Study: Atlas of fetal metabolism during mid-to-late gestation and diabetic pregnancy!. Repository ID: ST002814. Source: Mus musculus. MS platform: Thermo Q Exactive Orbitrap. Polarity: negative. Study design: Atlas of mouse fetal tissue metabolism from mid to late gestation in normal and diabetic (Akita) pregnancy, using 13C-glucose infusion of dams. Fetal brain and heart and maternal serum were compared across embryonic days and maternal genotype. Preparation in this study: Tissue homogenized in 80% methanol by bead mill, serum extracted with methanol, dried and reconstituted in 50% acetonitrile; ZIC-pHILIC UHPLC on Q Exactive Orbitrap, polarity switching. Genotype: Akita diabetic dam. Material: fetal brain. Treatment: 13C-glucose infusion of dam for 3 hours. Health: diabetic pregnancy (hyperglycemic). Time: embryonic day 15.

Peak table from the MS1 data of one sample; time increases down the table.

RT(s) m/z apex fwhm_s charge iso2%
1141 116.9237 5.6e4 21 - -
1141 340.8106 5.5e4 24 - -
1141 72.9700 5.1e4 31 - -
1141 432.7343 5.0e4 52 - -
1141 236.8689 4.9e4 21 - -
1141 179.9086 4.3e4 28 - -
1141 154.9068 3.8e4 27 - -
1141 276.8930 3.3e4 28 - -
1141 74.9721 3.1e4 31 - -
1141 141.9526 2.7e4 28 - -
1141 798.5728 2.6e4 21 - -
1141 240.8615 2.6e4 27 - -
1141 525.7021 2.4e4 24 - -
1141 150.9449 2.4e4 34 - -
1141 650.5918 2.3e4 48 - -
1141 517.7154 2.3e4 55 - -
1141 874.4827 2.2e4 28 - -
1141 384.8389 2.2e4 20 - -
1141 198.9216 2.0e4 17 - -
1141 836.5271 2.0e4 38 - -
1141 158.9352 1.9e4 48 - -
1141 141.9776 1.9e4 24 - -
1141 742.6440 1.9e4 24 - -
1141 160.9192 1.9e4 34 - -
1141 600.7236 1.8e4 24 - -
1141 95.9740 1.8e4 41 - -
1141 118.9412 1.8e4 28 - -
1141 436.7855 1.6e4 55 - -
1144 116.9610 1.1e5 31 - -
1144 134.9681 1.0e5 41 - -
1144 232.9031 8.9e4 72 - -
1144 574.6811 8.3e4 55 - -
1144 194.9471 8.2e4 68 - -
1144 116.9662 7.8e4 31 - -
1144 116.9734 6.5e4 65 - -
1144 674.6368 5.9e4 55 - -
1144 182.9702 5.9e4 48 - -
1144 116.9487 5.6e4 28 - -
1144 160.9527 5.1e4 38 - -
1144 100.9627 5.0e4 38 - -
1144 160.9677 4.7e4 38 - -
1144 676.6347 4.0e4 51 - -
1144 638.6799 3.9e4 51 - -
1144 130.9731 3.4e4 41 - -
1144 222.0187 3.2e4 93 - -
1144 586.6707 3.1e4 34 - -
1144 834.5302 3.0e4 41 - -
1144 559.7065 2.7e4 48 - -
1144 401.7811 2.7e4 24 - -
1144 340.8272 2.5e4 68 - -
1144 182.9958 2.2e4 72 - -
1144 578.6823 2.1e4 52 - -
1144 527.7069 2.0e4 38 - -
1144 858.5080 1.7e4 48 - -
1144 686.6253 1.7e4 34 - -
1148 612.6367 6.3e4 55 - -
1148 116.9754 4.4e4 38 - -
1148 698.6166 4.3e4 31 - -
1148 796.5742 3.4e4 45 - -
1148 736.6366 2.8e4 28 - -
1148 566.6938 2.7e4 48 - -
1148 636.6494 2.1e4 45 - -
1148 750.5473 1.4e4 41 - -
1151 72.9759 3.3e4 21 - -
1151 72.9703 2.8e4 48 - -
1151 516.7168 2.6e4 48 - -
1151 736.5718 2.1e4 48 - -
1151 872.4843 1.8e4 48 - -
1151 772.5292 1.7e4 48 - -
1155 72.9749 4.9e4 24 - -
1155 812.5475 1.6e4 41 - -
1155 540.7212 1.4e4 34 - -
1158 850.5033 1.3e4 24 - -
1162 712.5923 2.6e4 51 - -
1165 184.9864 2.4e4 86 - -
1165 171.0755 1.2e4 17 - -
1169 72.9612 2.4e4 24 - -
1169 178.9012 1.4e4 218 - -
1169 269.0526 1.0e4 41 - -
1172 117.9527 1.6e4 34 - -
1172 370.8022 1.4e4 34 - -
1179 182.9538 5.5e4 159 - -
1179 182.9371 5.1e4 17 - -
1179 184.9503 1.9e4 38 - -
1179 392.7712 1.6e4 31 - -
1179 182.8964 1.4e4 24 - -
1179 154.0601 9.4e3 204 - -
1182 314.8486 4.4e4 41 - -
1182 396.7931 2.1e4 51 - -
1182 234.9013 1.1e4 27 - -
1182 508.7126 1.0e4 17 - -
1182 296.8471 9.8e3 20 - -
1182 520.7263 9.4e3 17 - -
1186 498.7339 2.1e4 65 - -
1186 336.8064 1.8e4 27 - -
1186 518.7310 1.5e4 31 - -
1186 514.7060 1.4e4 37 - -
1186 403.9195 1.3e4 38 - -
1186 171.1200 1.0e4 167 - -
1189 294.8494 3.1e4 41 - -
1189 376.7963 2.7e4 48 - -
1189 380.8198 2.5e4 38 - -
1189 184.9504 1.7e4 31 - -
1189 272.8358 1.6e4 58 - -
1189 470.7577 1.3e4 34 - -
1189 270.8468 1.1e4 24 - -
1189 107.0483 1.0e4 174 - -
1192 298.8745 3.5e4 34 - -
1192 266.8908 2.0e4 27 - -
1192 482.7580 1.4e4 21 - -
1192 466.7583 1.3e4 21 - -
1192 354.8165 1.2e4 34 - -
1192 303.9643 1.2e4 27 - -
1192 362.8188 9.5e3 14 - -
1196 254.8609 4.6e4 45 - -
1196 382.8152 4.5e4 28 - -
1196 360.8221 3.1e4 28 - -
1196 442.7658 1.8e4 31 - -
1196 343.9565 1.5e4 34 - -
1196 387.9459 1.4e4 21 - -
1196 256.8938 1.3e4 48 - -
1196 426.8056 1.2e4 21 - -
1196 474.7718 1.0e4 17 - -
1196 308.8467 9.5e3 17 - -
1199 260.8779 1.5e5 31 - -
1199 278.8755 5.2e4 24 - -
1199 304.8673 4.3e4 31 - -
1199 448.7862 2.3e4 24 - -
1199 320.8316 2.0e4 31 - -
1199 426.7922 1.8e4 31 - -
1199 364.8460 1.5e4 24 - -
1199 332.8632 1.4e4 31 - -
1199 280.8734 1.3e4 24 - -
1199 408.8043 1.2e4 21 - -
1199 338.8425 1.2e4 28 - -
1199 324.8536 1.1e4 31 - -
1199 466.7848 1.0e4 14 - -
1199 222.9217 1.0e4 32 - -
1199 384.8133 9.6e3 14 - -
1203 326.8491 7.4e4 28 - -
1203 216.9292 5.1e4 42 - -
1203 210.9242 4.7e4 42 - -
1203 222.9089 3.6e4 31 - -
1203 282.9011 3.0e4 32 - -
1203 344.8483 2.9e4 38 - -
1203 366.8415 2.7e4 28 - -
1203 256.8616 1.8e4 24 - -
1203 192.9138 1.3e4 35 - -
1203 118.0071 1.2e4 211 - -
1203 178.9320 1.2e4 35 - -
1203 328.8469 1.1e4 31 - -
1203 409.9278 1.1e4 28 - -
1203 352.8389 9.5e3 49 - -
1206 270.8912 5.0e4 38 - -
1206 250.9169 2.4e4 45 - -
1206 327.9827 2.0e4 46 - -
1206 174.9161 1.7e4 45 - -
1206 287.9906 1.5e4 42 - -
1206 240.9200 1.5e4 42 - -
1206 182.9806 1.4e4 42 - -
1206 196.9301 1.4e4 35 - -
1206 410.8195 1.3e4 46 - -
1206 310.8831 1.2e4 56 - -
1206 292.8731 1.1e4 46 - -
1206 349.9904 9.6e3 32 - -
1206 182.9416 9.6e3 17 - -
1210 244.9039 1.2e5 42 - -
1210 238.8872 4.8e4 46 - -
1210 310.8753 4.7e4 56 - -
1210 262.9015 4.2e4 38 - -
1210 370.8498 2.4e4 42 - -
1210 330.8574 1.8e4 35 - -
1210 432.8126 1.5e4 21 - -
1210 306.0010 1.4e4 32 - -
1210 240.8881 1.4e4 39 - -
1210 103.9970 1.0e4 174 - -
1213 288.8932 2.3e4 167 - -
1213 304.8582 1.4e4 56 - -
1213 442.8248 9.7e3 25 - -
1217 392.8311 1.7e4 45 - -
1217 350.8677 1.6e4 42 - -
1217 322.8689 1.2e4 74 - -
1217 393.9537 1.2e4 63 - -
1217 166.0595 1.0e4 25 - -
1220 316.8902 1.4e4 167 - -
1220 143.9135 1.3e4 87 - -
1224 140.9761 8.5e4 187 - -
1224 182.8957 1.7e4 28 - -
1224 94.9816 1.3e4 88 - -
1224 136.9601 1.1e4 167 - -
1228 266.9274 2.4e4 163 - -
1228 158.9419 2.2e4 173 - -
1228 184.9884 1.6e4 25 - -
1228 116.0779 9.4e3 174 - -
1234 184.9507 1.7e4 108 - -
1234 260.9219 1.0e4 149 - -
1238 120.9703 1.7e5 464 - -
1241 342.8701 9.8e3 153 - -
1245 182.9553 5.4e4 84 - -
1245 160.9627 2.0e4 163 - -
